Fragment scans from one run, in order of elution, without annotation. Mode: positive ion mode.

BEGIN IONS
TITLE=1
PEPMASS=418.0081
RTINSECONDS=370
127.043 8
138.127 9
155.023 7
157.043 8
158.099 8
165.076 8
192.092 8
193.106 8
213.043 8
255.062 8
292.208 9
301.012 11
306.987 8
366.275 10
378.120 7
384.065 13
387.050 8
415.106 9
415.175 8
416.012 90
416.112 10
418.008 100
END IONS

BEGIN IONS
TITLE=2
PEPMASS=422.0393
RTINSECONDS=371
105.068 9
121.068 8
156.059 7
157.042 21
159.039 8
162.089 8
191.067 6
198.068 7
231.097 6
303.053 12
385.063 6
386.068 8
390.079 41
391.081 9
392.070 26
393.074 8
419.017 12
419.244 11
420.008 44
420.044 48
420.254 9
422.039 100
END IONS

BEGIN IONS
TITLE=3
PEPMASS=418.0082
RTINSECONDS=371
118.070 4
125.014 3
156.053 3
157.043 3
192.895 3
200.063 3
204.984 3
209.068 3
245.077 3
265.037 3
361.060 3
376.906 3
377.130 3
377.176 3
384.063 4
386.058 4
390.073 3
398.039 3
415.288 3
416.011 57
416.078 6
418.008 100
END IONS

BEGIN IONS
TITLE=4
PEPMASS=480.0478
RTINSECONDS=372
122.070 11
135.006 9
157.059 10
179.138 9
191.073 9
191.180 10
210.004 11
210.111 12
265.127 10
321.090 10
322.078 13
371.098 10
402.060 10
436.139 12
442.069 85
442.974 9
443.073 21
444.069 86
445.083 13
446.066 25
478.036 100
480.044 84
END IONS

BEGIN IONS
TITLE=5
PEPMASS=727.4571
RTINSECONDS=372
130.041 5
133.100 6
141.038 5
165.050 5
180.058 5
183.121 6
204.116 5
221.107 4
224.142 6
275.130 5
277.144 5
301.143 7
337.182 5
339.265 5
465.092 5
604.068 5
642.780 5
662.655 5
692.017 5
697.184 5
723.235 5
727.459 100
END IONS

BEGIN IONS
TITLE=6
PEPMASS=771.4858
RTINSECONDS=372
133.089 8
160.067 8
176.025 8
232.065 8
263.038 10
287.105 8
296.156 8
303.153 8
303.184 8
311.186 8
349.198 10
352.134 9
378.120 10
404.122 8
416.013 14
416.092 8
418.019 8
420.023 9
444.080 10
501.047 8
739.501 8
771.484 100
END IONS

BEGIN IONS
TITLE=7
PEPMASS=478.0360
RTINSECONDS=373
181.128 6
189.168 5
214.000 6
215.123 5
246.031 6
258.110 5
322.083 8
335.696 6
349.142 6
392.306 6
397.025 8
398.023 7
437.303 5
442.068 23
442.995 5
443.082 18
444.066 27
445.073 9
446.071 6
446.117 6
476.029 82
478.032 100
END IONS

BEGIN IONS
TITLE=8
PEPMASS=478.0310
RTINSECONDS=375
165.043 6
193.100 5
197.987 5
256.160 5
296.893 4
335.193 5
340.729 4
341.998 5
383.144 4
386.087 6
398.062 10
400.063 4
401.020 4
410.069 7
417.006 5
439.383 4
442.066 11
444.085 26
446.331 6
475.140 7
476.032 100
478.030 91
END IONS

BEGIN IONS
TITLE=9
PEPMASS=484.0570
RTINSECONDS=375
113.028 7
122.091 7
123.057 6
175.152 6
193.009 6
297.071 6
384.063 7
388.097 10
407.060 8
408.080 6
413.214 6
416.001 6
417.011 7
418.019 6
444.084 12
445.086 10
446.083 32
448.076 9
449.083 9
481.070 15
482.058 100
484.055 53
END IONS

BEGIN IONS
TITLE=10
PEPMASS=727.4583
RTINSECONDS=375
146.113 6
153.052 6
158.960 6
160.086 8
189.007 6
193.081 6
196.068 17
198.067 8
288.127 8
292.829 6
322.084 10
324.105 7
326.103 7
362.084 37
363.087 6
364.081 33
365.086 8
366.114 49
367.115 10
368.113 30
370.110 13
727.459 100
END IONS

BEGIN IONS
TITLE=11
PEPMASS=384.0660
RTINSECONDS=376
67.898 4
127.027 4
161.129 5
201.071 4
254.836 4
286.000 5
311.836 4
314.136 6
323.277 5
329.895 5
330.108 9
335.244 4
344.121 4
348.086 4
349.112 4
350.110 5
352.122 15
354.117 4
363.076 5
364.052 4
382.050 4
384.066 100
END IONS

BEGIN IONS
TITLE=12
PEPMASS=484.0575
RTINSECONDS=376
117.077 5
140.113 5
171.033 5
178.072 4
211.128 4
217.095 5
373.259 5
384.061 5
386.062 5
416.013 4
429.027 7
444.086 12
445.089 9
445.953 5
446.084 20
447.081 9
448.082 11
449.271 4
481.064 4
481.263 8
482.060 100
484.059 50
END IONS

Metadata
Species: Cyanobacteria
Instrument: maXis
Preparation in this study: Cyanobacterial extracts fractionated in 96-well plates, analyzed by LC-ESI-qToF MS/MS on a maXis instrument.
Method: LC-ESI-qToF MS/MS, maXis
Data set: Cyanobacteria
